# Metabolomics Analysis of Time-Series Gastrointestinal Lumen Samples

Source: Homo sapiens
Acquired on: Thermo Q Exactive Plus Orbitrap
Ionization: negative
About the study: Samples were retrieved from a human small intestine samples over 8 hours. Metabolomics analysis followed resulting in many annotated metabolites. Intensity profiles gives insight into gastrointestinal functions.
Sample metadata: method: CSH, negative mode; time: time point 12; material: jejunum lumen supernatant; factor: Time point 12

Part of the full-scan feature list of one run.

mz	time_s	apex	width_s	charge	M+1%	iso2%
212.1026	319	1.6e5	4	-	-	-
156.9958	319	1.1e5	4	-	-	-
878.6012	320	1.1e6	4	1	59	20
830.5895	320	9.0e5	5	1	42	16
854.5898	320	3.2e5	5	1	49	-
176.9479	320	3.1e5	7	-	-	-
232.9781	320	2.6e5	21	-	-	-
439.2822	320	1.8e5	6	1	26	28
489.3939	320	1.7e5	4	-	-	-
582.5088	320	1.2e5	3	-	-	-
218.0053	320	1.2e5	10	-	-	-
174.9522	320	8.3e5	15	-	-	-
868.6052	320	7.3e5	4	1	55	20
212.0470	320	1.5e5	4	-	-	-
264.0157	320	1.4e5	3	-	-	-
218.9623	320	1.3e5	17	-	-	-
156.9419	321	2.7e5	9	-	-	-
199.1693	321	1.7e5	2	-	-	-
143.0196	321	1.0e5	3	-	-	-
212.0583	321	8.1e5	106	-	-	-
173.9560	321	3.0e5	22	-	-	-
558.4641	321	2.6e5	4	-	-	-
288.9078	321	1.8e5	4	-	-	-
214.0646	321	1.3e5	2	-	-	-
232.9234	322	1.0e6	14	-	-	-
210.9304	322	3.8e5	7	-	-	-
286.9107	322	3.6e5	5	-	-	-
234.9197	322	2.5e5	5	-	-	-
588.4749	322	2.1e5	3	-	-	-
370.2426	322	2.1e5	6	-	-	-
297.9965	322	1.9e5	5	-	-	-
292.8904	322	1.8e5	4	-	-	-
233.9231	322	1.7e5	4	-	-	-
175.9517	322	1.2e5	6	-	-	-
334.1058	322	1.1e5	3	-	-	-
445.2199	322	3.0e5	5	1	21	45
508.3477	322	2.9e5	5	1	27	-
226.0896	322	1.6e5	7	-	-	-
254.9599	322	1.5e5	10	-	-	-
291.0064	322	1.7e5	5	-	-	-
314.9268	322	1.6e5	12	-	-	-
619.4596	322	1.2e5	6	-	-	-
396.9293	322	1.1e5	4	-	-	-
426.9319	322	1.0e5	3	-	-	-
359.1522	323	1.7e5	4	-	-	-
116.9269	323	1.3e5	4	-	-	-
209.0033	323	1.3e5	4	-	-	-
116.9708	323	1.0e5	6	-	-	-
212.9261	323	3.5e5	5	-	-	-
211.2265	323	3.2e5	3	-	-	-
387.0250	323	1.2e5	2	-	-	-
379.2671	323	1.1e5	3	-	-	-
269.2478	323	1.1e5	10	-	-	-
493.3584	324	1.8e5	7	-	-	-
299.0051	324	1.3e5	10	-	-	-
126.9996	324	8.4e5	8	-	-	-
862.6066	324	3.5e5	5	1	46	-
381.3722	324	2.6e5	3	1	17	-
284.2667	324	2.3e5	9	-	-	-
577.4126	324	2.1e5	6	-	-	-
212.0994	324	2.0e5	16	-	-	-
904.6172	324	2.0e5	3	-	-	-
305.0221	324	1.8e5	6	-	-	-
302.0875	324	1.0e5	5	-	-	-
508.3741	325	1.7e5	5	-	-	-
434.3370	325	1.6e5	4	-	-	-
559.4712	325	1.3e5	4	-	-	-
533.4044	325	1.1e5	5	-	-	-
140.9999	325	8.5e5	17	-	-	-
135.0342	325	2.5e5	15	-	-	-
213.0204	325	1.6e5	15	-	-	-
242.9844	325	1.1e5	4	-	-	-
404.8957	325	9.9e4	5	-	-	-
202.9860	326	2.3e5	9	-	-	-
213.0890	326	1.9e5	2	-	-	-
450.3133	326	1.5e5	4	-	-	-
276.9419	326	1.0e5	6	-	-	-
223.0189	326	2.7e5	27	-	-	-
220.0189	326	1.9e5	13	-	-	-
212.1024	326	1.5e5	2	-	-	-
212.0258	326	1.3e5	4	-	-	-
215.0807	326	9.9e4	6	-	-	-
325.1832	327	2.2e5	10	-	-	-
212.0959	327	2.1e5	4	-	-	-
437.4351	327	1.1e5	13	-	-	-
382.9139	327	1.1e5	7	-	-	-
414.8864	327	1.0e5	4	-	-	-
201.0241	327	1.0e5	14	-	-	-
578.4155	327	1.0e5	6	-	-	-
137.0259	327	1.7e5	6	-	-	-
445.3523	327	3.7e5	21	-	-	-
292.9448	327	1.1e5	3	-	-	-
842.5897	328	8.8e5	2	-	-	-
139.0054	328	6.7e5	6	-	-	-
208.9335	328	6.6e5	14	-	-	-
892.6059	328	5.3e5	3	1	52	-
483.3255	328	4.8e5	4	1	35	-
215.0033	328	3.7e5	21	-	-	-
868.6056	328	3.4e5	3	1	69	-
469.2642	328	3.4e5	20	1	36	-
445.2199	328	3.0e5	4	-	-	-
311.1677	328	2.7e5	12	-	-	-
394.2615	328	2.3e5	4	-	-	-
288.9077	328	2.1e5	3	-	-	-
439.2821	328	2.0e5	5	-	-	-
118.0282	328	1.8e5	8	-	-	-
334.1056	328	1.7e5	2	-	-	-
447.2168	328	1.5e5	3	-	-	-
373.0090	328	1.5e5	5	-	-	-
856.6046	328	1.4e5	4	-	-	-
409.2433	328	1.4e5	3	-	-	-
297.1521	328	1.2e5	3	-	-	-
213.1327	328	1.5e5	9	-	-	-
358.9938	328	1.3e5	6	-	-	-
114.9346	328	1.0e5	4	-	-	-
310.9009	329	1.6e5	5	-	-	-
115.9191	329	1.0e5	5	-	-	-
1173.7572	329	3.1e5	4	1	80	-
536.3942	330	3.4e5	3	-	-	-
213.0886	330	2.2e5	3	-	-	-
213.1356	330	1.8e5	10	-	-	-
159.9741	331	1.9e5	14	-	-	-
778.5587	331	1.9e5	4	-	-	-
947.8047	331	7.5e5	3	1	56	25
516.4037	331	3.3e5	4	1	37	-
1175.7736	332	7.7e5	4	1	61	29
118.3520	332	6.3e5	4	-	-	-
118.6002	332	4.1e5	4	-	-	-
561.4508	332	2.2e5	2	-	-	-
118.6028	332	2.0e5	4	-	-	-
304.2113	332	1.7e5	2	-	-	-
140.9997	332	8.2e5	8	-	-	-
405.3027	332	9.7e4	9	-	-	-
135.0342	332	2.6e5	11	-	-	-
205.1584	333	3.4e5	379	-	-	-
302.0874	333	1.4e5	2	-	-	-
298.1289	333	3.6e5	17	-	-	-
212.0958	333	3.2e5	20	-	-	-
794.5446	333	1.8e5	2	-	-	-
212.1272	334	1.1e6	8	-	-	-
900.5928	334	1.1e6	7	1	49	8
358.1500	334	9.8e5	16	1	19	-
886.5771	334	3.8e5	7	-	-	-
204.6473	334	3.0e5	5	-	-	-
801.5748	334	2.2e5	5	1	62	-
204.8984	334	1.7e5	4	-	-	-
493.3587	334	1.6e5	3	-	-	-
383.1735	334	1.6e5	3	-	-	-
204.6532	334	1.6e5	7	-	-	-
592.3624	334	1.5e5	3	2	51	-
745.5567	334	1.4e5	4	-	-	-
379.2667	334	1.1e5	7	-	-	-
1578.1628	334	3.4e5	4	1	88	44
116.0237	334	1.3e5	3	-	-	-
269.0875	335	1.5e5	6	-	-	-
577.4129	335	2.5e5	10	-	-	-
893.6198	335	1.1e5	3	-	-	-
300.1251	335	1.1e5	10	-	-	-
464.3287	336	6.3e5	11	-	-	-
806.5800	336	3.0e5	7	-	-	-
744.5517	336	2.1e5	6	-	-	-
465.3245	336	1.6e5	5	-	-	-
274.1802	336	9.9e4	4	-	-	-
230.0479	337	3.3e5	17	-	-	-
316.1030	337	3.2e5	15	-	-	-
450.3133	337	2.3e5	17	-	-	-
256.0819	337	2.2e5	7	-	-	-
892.6166	337	2.0e5	5	-	-	-
887.5800	337	1.6e5	6	-	-	-
288.0297	337	1.6e5	8	-	-	-
126.0908	337	1.4e5	5	-	-	-
272.0951	337	1.1e5	8	-	-	-
273.9779	337	1.0e5	6	-	-	-
378.2748	337	6.3e5	18	-	-	-
433.3337	337	6.3e5	17	1	30	-
294.1783	337	1.9e5	7	-	-	-
619.4600	337	1.6e5	4	1	30	-
420.3217	337	1.5e5	3	-	-	-
982.5959	337	1.3e5	2	-	-	-
143.1062	338	3.2e5	55	-	-	-
236.9703	338	1.4e5	3	-	-	-
344.1343	338	5.0e5	16	1	11	-
287.9932	338	2.2e5	15	-	-	-
171.1376	338	1.8e5	12	-	-	-
602.5032	338	1.1e5	3	-	-	-
140.9995	338	8.0e5	2	-	-	-
286.1105	338	1.4e5	4	-	-	-
854.5895	339	2.0e5	4	-	-	-
950.6083	339	1.4e5	3	-	-	-
186.1124	339	1.2e5	4	-	-	-
213.0218	339	1.7e5	11	-	-	-
302.0875	339	1.4e5	6	-	-	-
121.0279	339	1.3e5	4	-	-	-
215.0810	339	1.2e5	11	-	-	-
269.2478	340	1.0e5	5	-	-	-
212.0450	340	1.3e5	6	-	-	-
582.5085	341	6.9e5	4	1	28	-
599.4987	341	3.7e5	3	1	41	-
232.9782	341	2.2e5	21	-	-	-
155.9454	341	1.8e5	4	-	-	-
